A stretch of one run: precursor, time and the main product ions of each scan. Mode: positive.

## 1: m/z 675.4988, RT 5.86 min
116.9687	80
125.0007	18
134.9816	14
184.0721	599
195.0358	999
226.2163	33
253.2597	17
254.2385	12
254.2530	23
282.2811	38
481.4660	70
494.4867	14
495.5058	32
513.5048	66
640.5032	10
640.5459	36
657.5419	40
657.5864	11
658.5169	11

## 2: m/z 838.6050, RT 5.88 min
184.0732	137
651.5327	29
652.5367	40
653.5406	257
780.5543	999

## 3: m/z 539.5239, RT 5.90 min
59.0616	273
226.2144	10
237.2383	7
264.2674	81
265.2671	88
282.2740	11
283.2915	11
299.2885	16
313.2702	20
481.4731	64
503.4926	5
521.5100	146
521.5457	38
539.5244	999

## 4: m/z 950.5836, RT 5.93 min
184.0716	110
756.5546	999
950.5854	258

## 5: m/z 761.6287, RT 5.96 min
184.0734	309
703.5744	999
761.6183	177

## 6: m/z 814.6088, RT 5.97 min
184.0734	159
341.3061	16
342.3093	19
343.3109	10
627.5370	53
628.5366	78
629.5415	379
756.5546	999

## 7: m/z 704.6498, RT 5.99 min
86.0979	33
125.0002	77
166.0630	12
184.0737	999
184.8507	13
184.9633	34
185.0761	423
503.5016	11
627.4958	10
686.5672	124
702.3207	72

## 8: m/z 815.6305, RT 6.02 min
184.0734	146
185.0769	21
628.5386	15
629.5417	16
630.5470	56
756.5544	78
757.5574	999
797.5922	13

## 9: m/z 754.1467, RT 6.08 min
146.9827	60
184.0733	999
546.4289	58
549.4865	72
570.4588	269
571.4445	66
571.4669	81
577.4974	103
623.5468	61
624.4995	108
669.4440	80
670.4500	191
694.4538	122
694.4907	130
695.4552	138
719.4650	99
720.4594	83
728.5018	166
728.5276	247
729.5222	271
731.5368	67
744.5569	84

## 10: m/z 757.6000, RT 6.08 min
86.0978	21
124.9999	53
184.0736	999
185.0767	320
755.1349	88

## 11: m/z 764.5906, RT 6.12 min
184.0740	161
337.2747	63
339.2906	54
361.2743	11
623.5035	999
706.5381	763

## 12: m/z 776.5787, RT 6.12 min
184.0738	231
385.2751	8
591.5350	175
623.4949	7
635.5040	570
718.5391	311
776.5735	999

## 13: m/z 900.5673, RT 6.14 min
184.0731	129
706.5380	999
732.5518	17
900.5629	264

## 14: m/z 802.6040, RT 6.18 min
184.0728	230
617.5495	59
744.5519	999
802.5956	599

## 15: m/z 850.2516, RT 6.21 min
184.0732	57
221.0835	18
223.0613	35
266.9995	59
281.0519	119
297.0841	58
341.0182	140
355.0708	483
359.0306	19
371.1018	320
415.0392	28
429.0887	188
445.1218	224
463.1363	27
503.1086	46
519.1353	23
577.1327	48
732.5314	20
732.5588	55
733.5675	19
815.2140	169
850.2504	999

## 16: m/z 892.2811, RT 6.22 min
59.0629	75
184.0732	38
185.0792	33
341.3095	55
342.3073	44
343.3075	55
344.3177	75
615.5128	47
629.5237	46
629.5532	219
630.5508	644
631.5546	694
632.5593	999
706.6010	33
734.5802	25
832.4911	26
832.5387	152
833.5817	93
833.6073	27
834.6035	192
871.8884	27
892.2717	633

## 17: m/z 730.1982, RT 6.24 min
86.0960	13
124.9990	23
184.0728	999
185.0763	52
668.5062	12
705.5856	18
712.5772	14
727.5715	30

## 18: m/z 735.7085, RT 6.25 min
86.0966	20
124.9995	32
184.0732	999
185.0764	500
186.0777	394
187.0801	55
720.5541	44
721.5599	41
732.5536	49
733.2073	57
733.5554	36

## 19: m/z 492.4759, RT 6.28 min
149.1363	79
224.2322	24
236.2370	999
252.2685	243
254.2475	248
264.2676	961
282.2829	466
363.1603	92
419.2295	33
462.5069	69
474.4677	281
475.3130	158

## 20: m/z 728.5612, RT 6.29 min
184.0727	361
545.5115	40
573.4744	23
587.5026	999
669.4791	14
669.5135	37
706.5334	48
706.5995	24
707.5466	61

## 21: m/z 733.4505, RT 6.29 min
60.0829	11
86.0974	44
104.1074	10
124.9998	105
166.0621	20
184.0724	999
184.8503	50
184.8663	23
184.9621	60
185.0747	377
476.3105	12
477.3161	16
478.3271	10
479.3282	16
495.3270	14
496.3375	26
497.3409	41
550.4877	22
731.2068	156

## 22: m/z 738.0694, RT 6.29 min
86.0961	56
124.9996	87
184.0725	999
184.9595	41
185.0745	541
186.0749	72
187.0797	72
188.0824	46
476.2986	49
477.3102	82
497.3348	167
549.4688	53
559.4785	98
597.4826	494
696.4953	139
720.5633	121
721.5613	229
732.5204	41
732.5547	122
733.5156	163
733.5504	805
736.5558	81

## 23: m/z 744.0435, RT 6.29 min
86.0969	18
125.0003	22
146.9818	36
184.0729	999
185.0756	19
313.2652	13
478.3309	17
549.4922	17
550.4854	31
571.4703	108
572.4732	66
602.5043	19
695.4532	71
695.4827	26
696.4577	56
696.4825	15
732.5498	643
733.5541	579
734.5616	15
735.5706	50
742.1818	21
744.0444	117

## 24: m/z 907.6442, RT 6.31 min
341.3055	42
342.3079	34
629.5492	196
630.5524	999
890.5827	136

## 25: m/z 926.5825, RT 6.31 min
184.0723	125
630.5529	11
732.5528	999
926.5797	220

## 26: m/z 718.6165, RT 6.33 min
86.0968	17
124.9997	27
184.0733	999
185.0764	208
549.4880	16
577.5101	64
700.5837	40
716.2867	21

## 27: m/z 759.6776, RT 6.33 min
86.0977	43
104.1076	10
125.0000	103
166.0629	21
184.0733	999
184.8508	43
184.8671	18
184.9634	71
185.0756	404
185.8893	12
477.3167	14
494.3241	14
495.3280	23
505.3450	18
522.3532	19
523.3586	27
576.5068	26
757.1387	167

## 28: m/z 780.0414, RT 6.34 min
124.9991	18
146.9804	23
184.0728	591
185.0752	90
186.0789	11
575.4858	10
575.5099	36
597.4844	167
624.5132	24
638.5132	20
721.4746	198
721.5476	28
732.5530	41
733.5633	37
754.5440	13
755.5403	15
757.1202	11
758.5627	665
759.5723	999
760.5747	375

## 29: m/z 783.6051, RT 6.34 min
86.0975	34
124.9999	81
166.0622	15
184.0731	999
184.9624	28
185.0757	386
496.3394	18
497.3425	21
781.0598	132

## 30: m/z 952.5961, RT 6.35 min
184.0729	103
758.5665	999
952.5958	220

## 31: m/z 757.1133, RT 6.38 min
124.9993	25
146.9809	21
184.0727	999
185.0764	61
476.3128	19
571.4672	19
572.4780	41
573.4791	23
575.5040	28
576.5079	21
597.4854	49
598.4893	29
695.4568	57
696.4541	32
696.4813	23
721.4758	49
722.4780	34
732.5538	312
733.5596	273
734.5598	21
754.5372	380
755.5388	297

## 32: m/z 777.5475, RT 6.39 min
184.0723	84
476.3094	82
477.3055	17
478.3255	22
502.3203	15
504.3462	80
549.4858	37
575.4991	31
579.5336	13
592.5353	90
605.5493	339
636.4186	21
636.5049	56
650.4309	20
690.5054	33
732.5698	31
737.4390	17
758.5681	22
758.5978	14
765.4780	15
768.4852	13
777.5457	999

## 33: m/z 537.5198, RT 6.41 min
250.2524	32
251.2563	30
256.2648	11
262.2528	346
263.2569	397
265.2745	12
280.2638	47
281.2672	48
489.4888	23
501.4863	92
519.4962	999

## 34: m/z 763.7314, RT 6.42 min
164.0078	50
184.0735	999
185.0763	495
186.0780	613
187.0815	193
188.0827	63
577.5204	82
578.5269	638
599.4866	53
600.5143	52
622.4905	486
623.5008	242
709.4767	49
720.4694	162
732.5600	49
733.5471	81
746.5682	201
758.5710	231

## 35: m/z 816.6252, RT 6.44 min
184.0736	163
630.5544	14
631.5587	98
675.5312	32
758.5692	999
808.5844	32
816.6132	208

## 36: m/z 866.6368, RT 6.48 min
184.0730	122
626.5190	22
681.5800	15
767.5386	24
808.5833	999
866.6345	153

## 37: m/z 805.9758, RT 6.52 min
184.0731	445
185.0769	53
623.4993	48
650.5281	21
746.5654	66
747.4887	33
747.5704	999
748.5771	17
758.5721	17
784.5822	232
785.5879	297
786.5862	78
796.5777	15

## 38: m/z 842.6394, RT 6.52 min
184.0728	139
657.5703	13
784.5845	999
842.6372	171

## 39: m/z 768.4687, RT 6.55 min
331.2809	11
339.2902	70
340.2933	97
341.2964	53
625.5189	166
626.5227	301
627.5234	999
766.0836	13

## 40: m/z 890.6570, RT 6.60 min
184.0729	11
236.2357	42
252.2673	10
264.2677	168
282.2768	28
518.5285	24
530.5278	140
532.5465	16
548.5364	895
566.5503	123
710.5877	43
728.6014	17
787.4606	10
832.5870	115
872.6413	999
890.6498	885

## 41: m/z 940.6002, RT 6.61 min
184.0725	106
746.5674	999
940.5933	235

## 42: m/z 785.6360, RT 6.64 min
86.0974	34
124.9999	82
166.0624	14
184.0731	999
184.9626	42
185.0757	384
521.3421	15
523.3578	14
602.5228	17
783.0682	150

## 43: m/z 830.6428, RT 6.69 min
184.0728	191
602.5168	26
645.5760	63
647.5018	55
689.5459	12
758.5641	15
771.4801	23
772.5844	999
785.6055	15
808.5947	10
830.6404	176

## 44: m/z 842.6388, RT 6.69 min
184.0728	142
415.3203	11
657.5776	123
701.5526	134
784.5851	999

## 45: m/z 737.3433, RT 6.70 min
86.0974	18
125.0002	33
184.0734	999
185.0765	426
186.0776	301
187.0790	42
735.2082	30

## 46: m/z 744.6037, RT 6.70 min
184.0733	303
185.0775	25
339.2933	19
340.2931	17
341.2951	12
601.5183	90
602.5199	161
603.5248	999
734.5704	106
735.5715	239
736.5719	225
737.5728	68

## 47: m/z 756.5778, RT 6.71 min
146.9813	71
184.0731	327
185.0759	18
327.2888	37
328.2932	49
329.2971	28
441.2385	21
551.5013	115
573.4825	286
613.5205	97
614.5197	129
615.5261	999
697.4785	460
734.5673	376
735.5731	309
736.5711	24

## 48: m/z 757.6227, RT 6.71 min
86.0981	5
124.9991	7
146.9819	12
184.0733	402
185.0755	7
551.4960	7
552.5052	24
573.4886	6
574.4901	51
614.5231	23
615.5209	17
616.5270	105
697.4753	11
698.4802	77
734.5731	8
735.5725	22
736.5794	20
737.5655	5
739.6094	12
755.1544	5
755.2035	5
757.6144	999

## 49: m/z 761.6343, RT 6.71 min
86.0975	29
124.9999	77
166.0616	14
184.0734	999
184.9620	15
185.0759	413
496.3381	13
497.3441	18
523.3588	15
578.5208	18
759.1458	115

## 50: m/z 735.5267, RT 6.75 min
86.0978	25
125.0004	59
184.0738	999
185.0764	384
479.3338	15
496.3409	14
497.3425	21
552.5079	11
733.2131	97

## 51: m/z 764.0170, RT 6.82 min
86.0971	23
124.9993	43
184.0730	999
185.0759	405
186.0772	307
187.0803	43
749.5852	24
760.5836	20
761.1432	34
761.5858	28

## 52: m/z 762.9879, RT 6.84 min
86.0972	22
124.9999	49
184.0735	999
185.0766	339
186.0780	138
748.5873	13
760.1450	40
760.5841	11

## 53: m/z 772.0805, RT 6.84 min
86.0968	14
125.0002	22
146.9810	21
184.0732	999
185.0768	25
577.5167	35
588.5086	18
599.4988	88
600.5073	53
630.5403	43
723.4981	120
724.4769	28
724.5031	41
734.5576	16
757.5489	13
760.5839	664
761.5901	545
762.5945	39
763.5903	25
764.6132	16
770.1438	17
772.0758	110

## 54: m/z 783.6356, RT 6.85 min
146.9816	60
184.0732	999
185.0761	108
186.0764	25
578.5244	106
599.5011	62
600.5043	279
642.5442	76
723.4897	40
724.4977	409
760.5839	329
761.5897	648
762.5931	602
763.5941	216

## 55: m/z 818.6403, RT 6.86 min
184.0725	169
391.3195	42
677.5506	646
760.5847	999
786.6017	36
810.6002	33

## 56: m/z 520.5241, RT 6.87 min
236.2367	10
252.2679	85
256.2633	14
264.2685	999
282.2792	134
490.5019	31
502.4982	119

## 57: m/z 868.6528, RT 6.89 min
184.0730	138
522.3566	13
628.5376	33
683.5914	29
769.5554	29
810.6000	999
868.6599	147

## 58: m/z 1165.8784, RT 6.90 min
184.0721	123
735.5728	19
749.5720	33
749.5999	17
750.5919	47
760.5863	734
761.5854	164
762.5993	34
782.5712	42
783.5831	41
784.5704	84
785.5760	50
785.6103	25
786.6000	999
787.6107	182
788.6083	55
808.5503	14
809.5804	19
810.5995	127
811.5936	28
811.6212	31
1165.8816	14

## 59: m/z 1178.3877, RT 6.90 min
184.0735	148
748.5842	92
749.5294	18
749.5842	111
750.5825	39
760.5839	472
761.5906	121
762.5899	22
774.6014	37
782.5690	105
782.5977	28
783.5702	95
784.5807	106
786.6012	999
787.6019	404
788.6169	105
808.5799	266
809.5776	147
809.6086	76
810.5993	547
811.5891	19
1178.3833	233

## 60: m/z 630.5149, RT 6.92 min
109.1020	18
131.0864	20
145.1005	23
147.1149	17
171.1145	25
201.1610	16
211.2068	20
215.1762	17
223.1514	17
227.1795	31
229.2143	30
269.2297	37
283.2258	16
285.2422	999
293.2274	72
309.2416	99
311.2383	129
361.2732	91
385.2740	211
595.4756	201
613.4816	206
630.5090	890

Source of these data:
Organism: Homo sapiens
Run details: method: positive mode QTOF; material: cultured liver cells; strain: Huh-7
Data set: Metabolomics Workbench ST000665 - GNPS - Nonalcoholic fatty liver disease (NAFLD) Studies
